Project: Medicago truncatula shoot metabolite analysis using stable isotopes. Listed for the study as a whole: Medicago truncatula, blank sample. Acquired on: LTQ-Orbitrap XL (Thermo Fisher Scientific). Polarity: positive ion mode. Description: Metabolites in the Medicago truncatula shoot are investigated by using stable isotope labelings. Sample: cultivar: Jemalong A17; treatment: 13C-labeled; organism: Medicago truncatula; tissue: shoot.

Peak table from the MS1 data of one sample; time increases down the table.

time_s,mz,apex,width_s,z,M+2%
1223,448.314,2.3e5,8,-,-
1223,392.219,2.1e5,8,-,-
1223,447.310,2.0e5,8,-,-
1223,218.175,2.0e5,8,-,-
1223,449.317,1.9e5,10,1,-
1223,238.192,1.8e5,8,-,-
1223,217.172,1.7e5,8,-,-
1223,232.172,1.5e5,8,-,-
1223,446.307,1.5e5,8,-,-
1223,241.618,1.5e5,8,-,-
1223,219.179,1.5e5,10,-,-
1223,427.244,1.4e5,8,-,-
1223,422.227,1.3e5,8,-,-
1223,231.169,1.3e5,8,-,-
1223,391.215,1.2e5,8,-,-
1229,332.085,2.8e5,11,1,-
1229,331.082,2.2e5,11,-,-
1229,330.078,1.9e5,13,-,-
1233,432.281,1.9e5,7,-,-
1235,352.185,4.9e5,10,-,-
1235,347.230,4.7e5,7,-,-
1235,373.254,3.0e5,10,-,-
1235,163.133,2.5e5,11,1,-
1235,346.226,2.3e5,7,-,-
1235,351.182,2.2e5,10,-,-
1235,424.218,2.1e5,7,1,-
1235,227.128,2.0e5,9,-,-
1235,107.070,1.9e5,7,-,-
1235,331.206,1.6e5,7,-,-
1235,275.144,1.2e5,7,-,-
1236,289.071,1.9e5,8,1,29
1243,347.184,2.9e5,11,-,-
1243,346.181,2.6e5,11,-,-
1243,348.188,2.4e5,11,-,-
1243,345.177,1.6e5,11,-,-
1243,349.191,1.2e5,11,-,-
1245,525.297,3.0e5,9,-,-
1245,526.300,2.9e5,9,-,-
1245,527.304,2.9e5,9,-,-
1245,524.294,2.1e5,9,-,-
1245,619.171,2.1e5,9,-,-
1245,618.167,2.0e5,9,-,-
1245,528.307,1.9e5,9,1,-
1245,617.164,1.9e5,9,-,-
1245,406.275,1.8e5,11,-,-
1245,620.174,1.8e5,9,-,-
1245,616.161,1.7e5,9,-,-
1245,629.204,1.7e5,9,-,-
1245,630.208,1.6e5,9,-,-
1245,405.272,1.6e5,11,-,-
1245,631.211,1.6e5,9,1,29
1245,523.290,1.5e5,9,-,-
1245,621.177,1.5e5,9,-,-
1245,628.201,1.4e5,9,-,-
1245,407.279,1.3e5,11,1,-
1245,615.157,1.2e5,9,-,-
1248,406.208,7.1e5,9,1,-
1248,209.118,4.1e5,9,1,-
1248,411.163,2.6e5,9,1,-
1250,348.148,3.0e5,9,-,-
1250,378.198,1.3e5,9,-,-
1250,343.161,1.3e5,9,-,-
1250,377.195,1.2e5,9,-,-
1250,382.212,1.2e5,11,-,-
1254,403.256,1.4e5,9,-,-
1254,402.252,1.3e5,9,-,-
1257,402.215,4.9e5,9,-,-
1257,403.219,4.1e5,9,-,-
1257,401.212,4.0e5,9,-,-
1257,400.209,2.7e5,9,-,-
1257,404.222,2.3e5,9,1,-
1257,129.128,1.9e5,14,1,-
1257,424.197,1.3e5,9,-,-
1257,399.205,1.3e5,9,-,-
1259,119.107,6.6e5,7,1,-
1259,332.238,6.5e5,11,-,-
1259,286.177,6.5e5,9,-,-
1259,331.235,5.6e5,11,-,-
1259,304.207,5.2e5,9,-,-
1259,303.203,4.5e5,11,-,-
1259,309.162,4.1e5,9,-,-
1259,308.159,3.8e5,9,-,-
1259,285.173,3.2e5,9,-,-
1259,330.231,2.7e5,11,-,-
1259,147.138,2.5e5,16,-,-
1259,302.200,2.0e5,9,-,-
1259,467.264,1.8e5,9,-,-
1259,468.267,1.8e5,9,-,-
1259,307.155,1.6e5,9,-,-
1259,466.260,1.4e5,9,-,-
1259,314.208,1.2e5,16,-,-
1261,397.164,2.6e5,9,-,-
1261,396.160,2.6e5,9,-,-
1261,398.167,2.3e5,9,-,-
1261,395.157,2.2e5,9,-,-
1261,394.153,2.0e5,9,-,-
1261,393.150,1.6e5,9,-,-
1264,238.071,1.6e5,11,-,-
1266,360.195,3.9e5,11,-,-
1266,361.199,3.5e5,11,-,-
1266,358.189,3.1e5,11,-,-
1266,357.185,2.6e5,11,-,-
1266,356.182,2.4e5,11,-,-
1266,351.165,2.2e5,11,-,-
1266,354.175,1.9e5,11,-,-
1266,353.172,1.8e5,8,-,-
1268,347.152,4.3e5,11,-,-
1268,359.192,3.9e5,11,-,-
1268,363.156,3.4e5,8,-,-
1268,348.155,3.2e5,11,-,-
1268,349.158,2.6e5,11,-,-
1268,362.202,2.2e5,11,1,-
1268,350.162,2.2e5,11,-,-
1268,408.214,1.9e5,8,-,-
1268,364.159,1.9e5,8,-,-
1268,355.179,1.9e5,11,-,-
1268,352.168,1.7e5,11,-,-
1268,385.138,1.5e5,8,-,-
1268,530.214,1.5e5,10,-,-
1268,476.307,1.3e5,8,-,-
1272,423.228,6.1e5,9,-,-
1272,420.218,4.7e5,9,-,-
1272,387.187,4.2e5,9,-,-
1272,386.184,3.7e5,9,-,-
1272,388.191,3.3e5,9,-,-
1272,427.180,2.9e5,9,-,-
1272,331.125,2.8e5,9,-,-
1272,330.121,2.5e5,9,-,-
1272,385.181,2.4e5,9,-,-
1272,426.177,2.4e5,9,-,-
1272,332.128,2.2e5,9,-,-
1272,419.215,2.1e5,9,-,-
1272,414.198,2.0e5,9,1,-
1272,428.183,1.9e5,9,-,-
1272,329.118,1.7e5,9,-,-
1272,425.173,1.6e5,9,-,-
1272,417.208,1.6e5,9,-,-
1272,418.211,1.4e5,9,-,-
1274,145.123,5.1e5,6,1,-
1276,311.189,4.2e5,10,-,-
1276,330.222,4.2e5,8,-,-
1276,329.219,3.7e5,8,-,-
1276,335.178,3.5e5,8,-,-
1276,355.244,3.2e5,10,-,-
1276,334.174,3.1e5,8,-,-
1276,127.112,1.8e5,8,-,-
1276,310.186,1.8e5,8,-,-
1276,333.171,1.7e5,8,-,-
1276,328.216,1.6e5,10,-,-
1276,109.101,1.3e5,8,-,-
1276,354.240,1.2e5,10,-,-
1280,363.156,2.9e5,9,-,-
1280,204.568,1.9e5,14,-,-
1280,341.164,1.8e5,11,-,-
1280,364.159,1.6e5,9,-,-
1280,206.073,1.2e5,11,-,-
1282,349.191,7.0e5,12,1,-
1282,344.174,5.5e5,12,-,-
1282,352.140,4.7e5,12,-,-
1282,353.143,4.2e5,12,-,-
1282,343.171,4.1e5,12,-,-
1282,351.136,4.1e5,12,-,-
1282,350.133,2.7e5,12,-,-
1282,354.146,2.6e5,9,-,-
1282,342.167,2.5e5,9,-,-
1282,205.069,2.5e5,14,-,-
1282,675.331,2.0e5,7,-,-
1282,205.571,1.9e5,12,-,-
1282,676.335,1.8e5,7,-,-
1282,349.130,1.7e5,12,2,-
1282,677.338,1.5e5,9,-,-
1282,674.328,1.4e5,7,-,-
1282,380.182,1.4e5,9,-,-
1282,673.325,1.3e5,7,-,-
1282,312.147,1.3e5,9,-,-
1282,204.066,1.2e5,14,-,-
1284,684.288,5.9e5,8,-,-
1284,685.291,4.9e5,8,-,-
1284,686.295,4.1e5,8,-,-
1284,687.298,3.2e5,8,-,-
1284,708.369,3.1e5,8,-,-
1284,709.372,3.1e5,9,-,-
1284,711.378,3.1e5,8,1,39
1284,710.375,3.0e5,9,-,-
1284,688.301,2.7e5,8,-,-
1284,707.365,2.5e5,9,-,-
1284,706.362,2.3e5,8,-,-
1284,689.305,2.2e5,8,-,-
1284,690.308,2.0e5,8,1,88
1284,705.359,1.7e5,9,-,-
1284,693.318,1.7e5,8,-,-
1284,704.355,1.6e5,8,-,-
1284,696.328,1.5e5,8,-,-
1284,699.338,1.5e5,9,-,-
1284,697.332,1.5e5,8,-,-
1284,702.349,1.4e5,8,-,-
1284,695.325,1.4e5,8,-,-
1284,701.345,1.4e5,8,-,-
1284,694.322,1.3e5,9,-,-
1284,703.352,1.3e5,8,-,-
